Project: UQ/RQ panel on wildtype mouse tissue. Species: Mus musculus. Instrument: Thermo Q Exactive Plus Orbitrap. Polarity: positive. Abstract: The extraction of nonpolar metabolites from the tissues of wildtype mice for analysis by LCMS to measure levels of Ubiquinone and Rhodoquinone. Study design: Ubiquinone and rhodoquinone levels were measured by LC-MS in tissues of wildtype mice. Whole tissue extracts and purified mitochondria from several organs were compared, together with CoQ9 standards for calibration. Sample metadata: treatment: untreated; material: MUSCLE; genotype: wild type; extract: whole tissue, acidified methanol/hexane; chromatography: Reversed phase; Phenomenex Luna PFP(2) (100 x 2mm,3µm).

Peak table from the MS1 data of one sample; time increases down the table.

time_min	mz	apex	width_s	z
7.70	950.676	3.2e4	16	-
7.70	679.480	3.0e4	12	-
7.70	902.675	2.9e4	28	-
7.70	798.659	2.4e4	3	-
7.70	733.547	2.4e4	20	-
7.70	768.617	2.2e4	5	-
7.70	810.565	2.2e4	7	-
7.70	977.701	2.2e4	9	-
7.70	964.721	2.1e4	7	-
7.70	721.493	2.0e4	15	-
7.73	942.721	3.4e4	4	-
7.74	815.656	2.9e4	2	-
7.74	821.610	2.5e4	7	-
7.74	707.479	2.2e4	26	-
7.75	872.756	4.6e4	15	-
7.75	851.602	2.3e4	7	-
7.75	828.620	2.1e4	17	-
7.77	952.704	4.1e4	18	-
7.77	947.699	4.0e4	3	-
7.77	903.647	3.9e4	15	-
7.77	837.583	3.5e4	12	-
7.77	748.538	2.7e4	44	-
7.77	793.560	2.5e4	9	-
7.77	836.573	2.4e4	28	-
7.77	795.619	2.3e4	8	-
7.77	762.564	2.2e4	55	-
7.77	830.622	2.0e4	14	-
7.77	697.655	1.9e4	45	-
7.77	691.497	1.9e4	22	-
7.77	781.604	1.9e4	10	-
7.78	859.688	4.2e4	86	1
7.78	888.745	3.3e4	7	-
7.78	963.725	3.3e4	10	-
7.78	957.709	3.2e4	20	-
7.78	626.579	2.9e4	9	-
7.78	769.598	2.7e4	5	-
7.78	672.524	2.2e4	9	-
7.78	777.574	2.1e4	20	-
7.78	831.633	1.9e4	9	-
7.78	749.530	1.9e4	16	-
7.79	785.573	4.2e4	17	-
7.79	827.604	3.5e4	18	-
7.79	759.572	3.2e4	4	-
7.79	681.492	3.0e4	37	-
7.79	950.687	2.9e4	7	-
7.79	783.610	2.8e4	15	1
7.79	648.477	2.6e4	16	-
7.79	900.780	2.5e4	18	-
7.79	846.617	2.5e4	56	-
7.79	774.430	2.4e4	15	-
7.79	812.643	2.3e4	12	-
7.79	838.631	2.3e4	4	-
7.79	699.396	2.2e4	14	-
7.79	622.435	2.1e4	12	-
7.79	758.468	2.0e4	10	-
7.79	810.548	1.9e4	6	-
7.79	656.505	1.9e4	25	-
7.81	942.724	2.9e4	4	-
7.82	874.804	3.4e4	34	-
7.82	760.580	2.7e4	26	-
7.82	831.623	2.1e4	7	-
7.82	661.443	2.0e4	9	-
7.82	960.723	2.0e4	35	-
7.83	840.680	4.6e4	31	-
7.83	853.612	2.8e4	6	-
7.86	965.725	2.7e4	6	-
7.87	901.679	4.2e4	16	-
7.87	753.501	2.4e4	31	-
7.87	629.623	2.1e4	15	-
7.87	643.370	2.0e4	19	-
7.87	804.603	1.9e4	25	-
7.88	903.661	4.1e4	6	-
7.88	649.445	3.8e4	10	-
7.88	675.502	3.6e4	38	-
7.88	955.723	3.4e4	28	-
7.88	811.591	3.3e4	3	-
7.88	965.715	2.9e4	6	-
7.88	771.607	2.7e4	18	-
7.88	666.465	2.2e4	16	-
7.89	961.717	2.9e4	20	-
7.89	838.615	2.6e4	7	-
7.89	900.686	2.5e4	15	-
7.90	902.694	2.9e4	6	-
7.90	971.737	2.5e4	21	-
7.90	705.508	2.0e4	28	-
7.90	824.669	1.9e4	6	-
7.91	813.622	4.0e4	9	-
7.91	803.607	3.5e4	25	-
7.91	815.640	3.3e4	15	-
7.91	655.383	3.1e4	35	-
7.91	655.487	2.9e4	30	-
7.91	797.638	2.9e4	9	-
7.91	699.411	2.5e4	13	1
7.91	643.353	2.3e4	7	-
7.91	721.490	2.2e4	6	-
7.91	970.727	2.2e4	27	-
7.91	830.638	2.2e4	19	-
7.91	730.554	2.1e4	27	-
7.93	761.579	2.7e4	14	-
7.93	853.721	2.2e4	32	-
7.93	890.793	2.2e4	7	-
7.95	926.706	4.6e4	9	-
7.95	942.731	3.2e4	7	-
7.95	967.717	3.2e4	6	-
7.95	800.575	2.9e4	20	-
7.95	962.723	2.8e4	9	-
7.95	797.550	2.7e4	7	-
7.95	793.568	2.6e4	8	-
7.95	844.722	2.4e4	15	-
7.95	755.557	2.0e4	6	-
7.95	674.499	2.0e4	30	-
7.96	947.713	4.5e4	12	-
7.96	788.601	2.8e4	13	-
7.96	604.609	2.6e4	21	-
7.96	648.468	2.5e4	10	-
7.96	795.630	2.1e4	10	-
7.98	837.585	3.0e4	4	-
7.98	825.576	2.8e4	12	-
7.99	809.588	2.3e4	5	-
8.00	947.700	3.3e4	2	-
8.00	714.435	2.4e4	3	-
8.01	679.476	3.0e4	20	-
8.01	648.476	2.3e4	4	-
8.01	688.531	2.1e4	4	-
8.01	672.538	2.1e4	5	-
8.01	846.624	1.9e4	2	-
8.02	900.686	2.1e4	8	-
8.02	737.524	2.0e4	4	-
8.02	961.712	2.5e4	1	-
8.03	847.628	2.8e4	22	-
8.03	797.654	2.5e4	1	-
8.03	959.720	2.3e4	2	-
8.03	948.718	2.2e4	1	-
8.03	812.620	1.9e4	1	-
8.03	766.528	2.5e4	3	-
8.04	929.677	3.9e4	1	-
8.04	969.714	2.6e4	2	-
8.04	853.614	1.9e4	1	-
8.04	813.609	4.5e4	5	-
8.04	947.723	3.7e4	2	-
8.04	785.582	3.0e4	1	-
8.04	793.579	2.3e4	1	-
8.04	635.457	2.1e4	1	-
8.04	784.615	1.9e4	2	-
8.05	701.401	4.7e4	3	-
8.05	616.625	2.9e4	3	-
8.05	797.567	2.9e4	1	-
8.05	815.654	2.8e4	2	-
8.05	965.726	2.7e4	4	-
8.05	759.572	2.7e4	2	-
8.05	959.710	2.6e4	2	-
8.05	967.698	2.6e4	5	-
8.05	838.627	2.1e4	1	-
8.05	971.730	2.0e4	1	-
8.05	853.733	2.0e4	2	-
8.05	880.616	3.1e4	2	-
8.05	727.460	3.0e4	31	1
8.05	971.737	2.1e4	2	-
8.06	629.478	3.1e4	4	-
8.06	783.615	2.9e4	4	-
8.06	957.713	2.2e4	3	1
8.06	872.750	4.7e4	9	-
8.06	879.639	4.5e4	8	-
8.06	864.628	3.2e4	11	-
8.06	888.766	2.9e4	1	-
8.06	793.567	2.8e4	2	-
8.06	904.651	2.5e4	3	-
8.06	600.471	2.4e4	72	-
8.06	830.635	2.3e4	4	-
8.06	774.432	2.1e4	2	-
8.06	623.372	2.0e4	4	-
8.06	672.537	2.0e4	2	-
8.06	795.631	2.0e4	3	-
8.06	749.536	1.9e4	9	-
8.07	899.746	4.2e4	1	-
8.07	969.728	2.7e4	2	1
8.07	825.601	2.6e4	3	-
8.07	707.485	2.3e4	4	-
8.07	786.592	2.8e4	12	-
8.08	928.709	4.0e4	2	-
8.08	837.588	3.2e4	1	-
8.08	952.711	2.9e4	4	-
8.08	856.643	2.9e4	4	-
8.08	901.674	2.8e4	1	-
8.08	655.396	2.7e4	1	-
8.08	815.646	2.7e4	1	-
8.08	955.727	2.7e4	6	-
8.08	683.442	2.5e4	23	-
8.08	959.721	2.5e4	2	-
8.08	797.553	2.4e4	2	-
8.08	964.730	2.2e4	16	-
8.08	853.721	2.1e4	3	-
8.08	903.641	3.3e4	2	-
8.08	657.512	3.3e4	4	-
8.08	759.578	2.9e4	5	-
8.08	800.584	2.8e4	1	-
8.08	788.599	2.6e4	8	-
8.08	635.462	2.5e4	2	-
8.08	825.583	2.2e4	1	-
8.08	879.636	3.6e4	1	-
